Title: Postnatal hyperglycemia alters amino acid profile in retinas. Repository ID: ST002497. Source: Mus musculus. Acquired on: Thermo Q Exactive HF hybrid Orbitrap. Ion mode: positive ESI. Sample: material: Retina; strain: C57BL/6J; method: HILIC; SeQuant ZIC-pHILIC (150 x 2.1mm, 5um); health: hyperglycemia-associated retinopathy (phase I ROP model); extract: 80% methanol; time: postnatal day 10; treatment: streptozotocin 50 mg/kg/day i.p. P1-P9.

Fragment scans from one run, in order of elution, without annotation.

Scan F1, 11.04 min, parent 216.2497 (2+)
ions <- data.frame(mz_values = c(56.5482, 79.6430, 97.5438, 110.0355, 132.6739, 149.2047, 161.7973, 221.5690, 223.8893),
  intensity_values = c(758, 908, 851, 824, 904, 863, 853, 1000, 986))

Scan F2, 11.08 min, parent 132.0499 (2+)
ions <- data.frame(mz_values = c(90.0556),
  intensity_values = c(1000))

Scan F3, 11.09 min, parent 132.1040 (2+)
ions <- data.frame(mz_values = c(90.0556),
  intensity_values = c(1000))

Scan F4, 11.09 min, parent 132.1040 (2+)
ions <- data.frame(mz_values = c(87.0560, 90.0556),
  intensity_values = c(41, 1000))

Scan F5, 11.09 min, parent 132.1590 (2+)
ions <- data.frame(mz_values = c(90.0556),
  intensity_values = c(1000))

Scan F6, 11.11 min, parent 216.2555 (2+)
ions <- data.frame(mz_values = c(61.0263, 63.7585, 68.2367, 72.9378, 73.7446, 77.2798, 88.4181, 94.7122, 226.1889),
  intensity_values = c(882, 926, 827, 938, 796, 704, 761, 1000, 828))

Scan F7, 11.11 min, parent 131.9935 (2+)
ions <- data.frame(mz_values = c(90.0556),
  intensity_values = c(1000))

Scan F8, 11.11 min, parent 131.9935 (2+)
ions <- data.frame(mz_values = c(90.0556),
  intensity_values = c(1000))

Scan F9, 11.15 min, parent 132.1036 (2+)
ions <- data.frame(mz_values = c(90.0556),
  intensity_values = c(1000))

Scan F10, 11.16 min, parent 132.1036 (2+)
ions <- data.frame(mz_values = c(87.0559, 90.0556),
  intensity_values = c(42, 1000))

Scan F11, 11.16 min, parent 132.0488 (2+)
ions <- data.frame(mz_values = c(90.0556),
  intensity_values = c(1000))

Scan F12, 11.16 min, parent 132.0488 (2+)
ions <- data.frame(mz_values = c(90.0556),
  intensity_values = c(1000))

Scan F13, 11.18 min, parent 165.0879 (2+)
ions <- data.frame(mz_values = c(60.0573, 88.0607, 89.0685, 100.0561, 102.0716, 118.0794, 165.0881),
  intensity_values = c(41, 46, 193, 110, 72, 1000, 341))

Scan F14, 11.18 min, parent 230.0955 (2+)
ions <- data.frame(mz_values = c(60.0816, 67.0424, 68.0502, 69.0580, 70.0659, 100.0223, 127.0327, 186.1062, 214.9423, 230.0965),
  intensity_values = c(482, 67, 186, 240, 52, 76, 955, 1000, 98, 518))

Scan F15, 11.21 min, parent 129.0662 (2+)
ions <- data.frame(mz_values = c(56.0503, 83.0611, 129.0661),
  intensity_values = c(57, 1000, 267))

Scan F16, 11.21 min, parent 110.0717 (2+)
ions <- data.frame(mz_values = c(56.0503, 83.0611, 92.0171, 93.0454, 110.0718),
  intensity_values = c(102, 348, 1000, 259, 500))

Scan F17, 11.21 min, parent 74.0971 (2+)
ions <- data.frame(mz_values = c(50.8596, 56.0504, 57.0344, 57.0455, 62.8403, 74.0972, 82.5765, 88.3574, 91.6353),
  intensity_values = c(8, 27, 11, 12, 9, 1000, 9, 9, 10))

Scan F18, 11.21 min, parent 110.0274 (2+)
ions <- data.frame(mz_values = c(56.0503, 83.0611, 92.0171, 93.0453, 110.0275),
  intensity_values = c(91, 346, 1000, 224, 669))

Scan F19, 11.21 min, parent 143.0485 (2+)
ions <- data.frame(mz_values = c(88.3534, 115.4028, 126.0220, 126.8936),
  intensity_values = c(524, 444, 1000, 459))

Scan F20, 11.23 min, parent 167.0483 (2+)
ions <- data.frame(mz_values = c(108.0119, 126.0222),
  intensity_values = c(116, 1000))

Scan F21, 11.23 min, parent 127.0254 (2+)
ions <- data.frame(mz_values = c(50.2850, 85.0517, 109.0162, 117.5187, 118.1832, 127.0262, 138.3018),
  intensity_values = c(19, 52, 460, 21, 19, 1000, 20))

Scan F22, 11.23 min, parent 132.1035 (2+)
ions <- data.frame(mz_values = c(90.0556),
  intensity_values = c(1000))

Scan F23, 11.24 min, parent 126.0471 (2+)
ions <- data.frame(mz_values = c(108.0119, 108.9957),
  intensity_values = c(1000, 53))

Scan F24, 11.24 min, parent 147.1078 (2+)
ions <- data.frame(mz_values = c(56.0502, 84.0451, 101.0714, 130.0501),
  intensity_values = c(75, 1000, 44, 640))

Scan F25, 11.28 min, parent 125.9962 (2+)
ions <- data.frame(mz_values = c(108.0119, 108.9958),
  intensity_values = c(1000, 44))

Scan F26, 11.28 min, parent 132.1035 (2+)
ions <- data.frame(mz_values = c(90.0556),
  intensity_values = c(1000))

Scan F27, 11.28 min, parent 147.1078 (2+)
ions <- data.frame(mz_values = c(56.0504, 84.0451, 101.0713, 130.0501),
  intensity_values = c(58, 1000, 48, 687))

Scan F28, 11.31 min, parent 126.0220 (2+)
ions <- data.frame(mz_values = c(108.0119, 126.0222),
  intensity_values = c(568, 1000))

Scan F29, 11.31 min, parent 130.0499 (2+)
ions <- data.frame(mz_values = c(56.0503, 84.0451, 85.0291, 130.0501),
  intensity_values = c(64, 1000, 49, 239))

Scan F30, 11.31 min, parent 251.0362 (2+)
ions <- data.frame(mz_values = c(108.0119, 126.0222),
  intensity_values = c(54, 1000))

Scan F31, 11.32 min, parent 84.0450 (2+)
ions <- data.frame(mz_values = c(56.0503, 84.0451),
  intensity_values = c(561, 1000))

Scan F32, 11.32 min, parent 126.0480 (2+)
ions <- data.frame(mz_values = c(108.0119),
  intensity_values = c(1000))

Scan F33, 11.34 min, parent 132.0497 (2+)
ions <- data.frame(mz_values = c(90.0556),
  intensity_values = c(1000))

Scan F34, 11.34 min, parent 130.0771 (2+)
ions <- data.frame(mz_values = c(56.0503, 84.0451, 85.0291),
  intensity_values = c(65, 1000, 54))

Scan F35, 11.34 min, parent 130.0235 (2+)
ions <- data.frame(mz_values = c(56.0503, 84.0451, 85.0291),
  intensity_values = c(64, 1000, 55))

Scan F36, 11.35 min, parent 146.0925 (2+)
ions <- data.frame(mz_values = c(60.0564, 69.0342, 86.0607, 87.0447, 104.0711, 111.0558, 128.0820, 129.0662, 146.0925),
  intensity_values = c(168, 70, 495, 642, 154, 51, 107, 45, 1000))

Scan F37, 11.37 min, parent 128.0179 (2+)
ions <- data.frame(mz_values = c(108.0117, 110.0078, 110.9915, 128.0178),
  intensity_values = c(22, 528, 22, 1000))

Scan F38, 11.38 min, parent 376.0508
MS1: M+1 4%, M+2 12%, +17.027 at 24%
ions <- data.frame(mz_values = c(108.0120, 126.0222, 251.0369),
  intensity_values = c(90, 1000, 537))

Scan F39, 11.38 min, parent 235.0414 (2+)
ions <- data.frame(mz_values = c(92.0171, 110.0275),
  intensity_values = c(107, 1000))

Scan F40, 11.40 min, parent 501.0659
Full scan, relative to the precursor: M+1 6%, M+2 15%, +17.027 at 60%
ions <- data.frame(mz_values = c(108.0119, 126.0222, 251.0368, 376.0513),
  intensity_values = c(129, 1000, 623, 466))

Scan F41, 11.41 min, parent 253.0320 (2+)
ions <- data.frame(mz_values = c(108.0122, 110.0076, 126.0222, 128.0178, 211.4710),
  intensity_values = c(50, 47, 1000, 889, 134))

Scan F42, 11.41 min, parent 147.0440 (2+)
ions <- data.frame(mz_values = c(56.0503, 84.0451, 101.0714, 130.0502),
  intensity_values = c(66, 1000, 51, 688))

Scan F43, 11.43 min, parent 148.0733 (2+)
ions <- data.frame(mz_values = c(56.0502, 57.0536, 84.0451, 85.0484, 102.0557, 102.0749, 130.0500, 131.0537),
  intensity_values = c(69, 51, 567, 1000, 61, 57, 116, 804))

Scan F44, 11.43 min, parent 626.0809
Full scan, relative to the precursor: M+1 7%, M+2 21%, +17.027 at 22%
ions <- data.frame(mz_values = c(108.0118, 126.0222, 251.0368, 376.0512, 501.0665),
  intensity_values = c(169, 1000, 682, 382, 644))

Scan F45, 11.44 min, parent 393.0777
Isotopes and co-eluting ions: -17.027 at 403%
ions <- data.frame(mz_values = c(126.0223, 157.0808, 212.2139, 212.2388, 251.0357, 267.8174),
  intensity_values = c(561, 87, 1000, 278, 438, 94))

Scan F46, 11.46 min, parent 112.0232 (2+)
ions <- data.frame(mz_values = c(66.0096, 66.0622, 74.1521, 82.0026, 84.0450, 91.0933, 94.0129, 95.0609, 112.0232),
  intensity_values = c(115, 140, 111, 115, 321, 125, 979, 227, 1000))

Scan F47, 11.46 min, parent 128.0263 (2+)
ions <- data.frame(mz_values = c(110.0077),
  intensity_values = c(1000))

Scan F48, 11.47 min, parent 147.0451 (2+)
ions <- data.frame(mz_values = c(56.0502, 84.0451, 101.0716, 130.0501),
  intensity_values = c(71, 1000, 41, 582))

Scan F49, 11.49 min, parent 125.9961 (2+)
ions <- data.frame(mz_values = c(108.0119, 108.9958),
  intensity_values = c(1000, 44))

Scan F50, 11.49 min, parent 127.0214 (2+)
ions <- data.frame(mz_values = c(85.0515, 109.0164, 109.9996),
  intensity_values = c(66, 1000, 44))

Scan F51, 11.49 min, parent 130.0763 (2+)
ions <- data.frame(mz_values = c(56.0503, 84.0451, 85.0291),
  intensity_values = c(66, 1000, 56))
